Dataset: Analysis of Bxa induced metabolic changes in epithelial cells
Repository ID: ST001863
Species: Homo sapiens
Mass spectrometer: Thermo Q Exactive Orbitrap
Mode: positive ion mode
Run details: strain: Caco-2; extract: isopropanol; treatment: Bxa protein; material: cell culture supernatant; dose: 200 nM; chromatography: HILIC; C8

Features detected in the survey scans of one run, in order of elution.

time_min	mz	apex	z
0.48	118.086	5.4e4	-
0.48	144.982	4.3e4	-
0.49	107.967	5.4e4	-
0.49	266.173	1.9e4	-
0.49	250.178	1.1e5	1
0.49	186.149	5.9e4	1
0.51	132.102	1.0e5	-
0.51	86.096	4.4e4	-
0.51	128.071	3.8e4	-
0.51	166.086	4.1e4	-
0.52	130.086	2.9e4	-
0.53	158.027	1.1e5	-
0.53	141.959	1.8e4	-
0.59	90.055	2.1e4	-
0.60	132.102	9.2e4	-
0.64	158.027	8.2e4	-
0.65	100.112	8.8e4	-
0.68	439.383	2.5e4	-
0.68	496.421	5.1e4	-
0.68	277.910	1.7e4	-
0.69	174.128	2.8e4	-
0.69	163.133	1.5e5	-
0.71	158.027	8.6e4	-
0.73	114.091	3.4e4	-
0.75	132.102	8.6e4	-
0.76	482.406	1.3e5	1
0.76	526.432	1.1e5	-
0.76	438.379	1.0e5	-
0.78	468.390	6.5e4	-
0.78	235.133	3.7e4	-
0.79	100.112	5.9e4	-
0.79	81.045	2.3e4	-
0.82	100.076	7.0e4	-
0.82	469.393	1.8e4	-
0.83	685.436	2.0e4	-
0.83	647.459	1.9e4	-
0.84	171.149	9.0e4	-
0.86	132.102	7.6e4	-
0.86	92.037	3.5e4	-
0.88	145.170	3.3e4	-
0.89	158.154	2.3e4	-
0.89	688.521	1.8e4	-
0.90	294.952	1.3e5	-
0.90	615.223	2.2e4	-
0.91	593.241	2.0e4	-
0.91	393.334	4.9e4	1
0.91	491.302	4.5e4	1
0.92	269.035	6.4e4	-
0.92	388.379	4.2e4	-
0.92	406.389	1.9e4	-
0.93	371.352	7.8e4	1
0.93	566.303	6.1e4	1
0.93	389.363	3.3e4	-
0.94	514.378	3.0e4	1
0.94	522.951	1.8e4	-
0.94	291.062	1.8e4	-
0.94	268.015	4.5e4	-
0.94	458.315	2.1e4	-
0.95	473.958	5.6e4	-
0.95	262.960	2.0e4	-
0.96	223.977	3.1e4	-
0.97	337.053	1.2e5	1
0.97	266.983	2.6e4	-
0.98	491.292	3.8e4	1
0.98	263.031	2.0e4	-
0.98	116.071	4.7e4	-
0.99	169.086	2.1e4	-
1.00	376.143	2.0e4	1
1.02	453.081	4.0e4	1
1.03	369.079	2.4e4	1
1.03	266.033	1.9e4	-
1.04	289.049	2.4e4	-
1.05	357.060	6.4e4	1
1.05	377.046	4.3e4	1
1.07	495.992	4.3e4	-
1.09	163.133	1.1e5	-
1.09	417.038	7.3e4	1
1.10	244.191	4.9e4	-
1.10	318.191	2.2e4	-
1.10	300.202	2.1e4	-
1.11	170.081	1.8e4	-
1.11	362.218	2.0e4	-
1.12	273.091	1.8e4	-
1.13	519.016	3.1e4	-
1.14	473.958	3.9e4	-
1.15	356.049	1.8e4	-
1.15	286.061	1.0e5	-
1.15	282.030	2.2e4	-
1.16	267.019	1.3e5	-
1.16	487.974	8.5e4	-
1.16	237.993	7.6e4	-
1.17	223.977	1.6e5	-
1.17	266.001	7.6e4	-
1.17	347.867	3.0e4	-
1.17	279.019	2.6e4	-
1.17	242.001	2.3e4	-
1.18	286.986	3.8e4	-
1.18	349.865	3.6e4	-
1.18	262.986	2.4e4	-
1.18	338.093	1.8e4	-
1.21	408.369	1.8e4	-
1.21	394.353	3.7e4	-
1.22	380.337	2.2e4	-
1.23	512.416	6.4e4	-
1.23	385.179	1.9e4	1
1.23	371.163	3.0e4	-
1.24	163.133	1.0e5	-
1.25	571.461	2.8e4	-
1.25	540.447	4.7e4	-
1.26	158.027	8.0e4	-
1.26	452.395	3.9e4	1
1.26	357.147	3.1e4	1
1.27	527.435	3.7e4	-
1.28	195.123	3.8e4	1
1.29	163.133	1.1e5	-
1.29	171.149	8.8e4	-
1.29	576.535	2.0e4	-
1.30	203.081	1.3e5	-
1.30	226.180	5.2e4	-
1.30	584.474	3.2e4	-
1.30	209.154	2.5e4	-
1.30	615.488	2.5e4	-
1.30	125.071	1.9e4	-
1.30	424.364	5.6e4	1
1.30	195.088	4.1e4	-
1.30	557.446	1.8e4	-
1.31	132.102	6.9e4	-
1.31	299.070	3.0e4	-
1.32	229.199	3.9e4	-
1.32	644.495	3.0e4	-
1.32	513.420	1.9e4	-
1.33	166.097	3.5e4	-
1.33	628.500	2.3e4	-
1.33	556.442	5.0e4	-
1.34	223.988	7.9e4	-
1.34	600.469	3.7e4	-
1.34	344.228	2.3e4	-
1.34	124.897	1.8e4	-
1.34	100.076	7.4e4	-
1.34	126.895	2.1e4	-
1.35	250.178	3.5e4	-
1.35	200.972	3.3e4	-
1.36	702.537	2.3e4	-
1.37	124.087	6.9e4	-
1.37	614.484	6.1e4	-
1.37	239.149	3.3e4	-
1.37	399.123	2.5e4	1
1.37	570.458	8.6e4	-
1.38	658.510	3.7e4	-
1.38	171.149	8.3e4	-
1.42	794.724	3.3e4	1
1.42	796.739	2.5e4	1
1.43	714.619	6.7e4	1
1.44	690.619	1.9e5	1
1.44	666.619	4.9e4	1
1.44	668.634	1.9e4	1
1.45	492.324	3.2e4	1
1.45	688.603	1.9e4	1
1.45	758.222	1.6e5	1
1.46	475.298	2.4e4	-
1.46	367.336	2.1e4	-
1.46	776.233	2.5e4	1
1.46	736.543	2.2e4	1
1.46	722.609	2.1e4	1
1.47	647.459	1.3e5	1
1.47	73.717	6.8e4	-
1.47	73.718	4.4e4	-
1.47	685.436	3.3e4	1
1.47	73.828	3.0e4	-
1.47	73.829	2.1e4	-
1.47	510.437	1.9e4	1
1.47	75.721	1.9e4	-
1.47	75.609	6.2e4	-
1.47	511.473	6.1e4	1
1.47	75.609	4.1e4	-
1.47	497.457	3.6e4	1
1.47	75.720	3.0e4	-
1.47	706.497	2.1e4	1
1.48	528.499	5.6e4	1
1.48	514.483	3.2e4	1
1.48	702.214	3.0e4	1
1.49	72.703	1.1e5	-
1.49	247.169	3.3e4	1
1.49	623.386	1.9e4	1
1.49	628.195	3.3e4	1
1.51	655.367	1.8e4	-
1.51	72.815	9.7e4	-
1.51	680.348	5.4e4	-
1.51	70.812	5.4e4	-
1.51	684.370	3.8e4	-
1.51	554.177	2.4e4	1
1.51	371.102	2.3e4	-
1.51	72.926	1.9e4	-
1.51	70.923	1.8e4	-
1.51	163.582	1.8e4	-
1.52	72.704	1.8e5	-
1.52	70.812	3.2e4	-
1.53	72.815	6.1e4	-
1.53	393.207	3.0e4	1
1.53	681.351	1.9e4	-
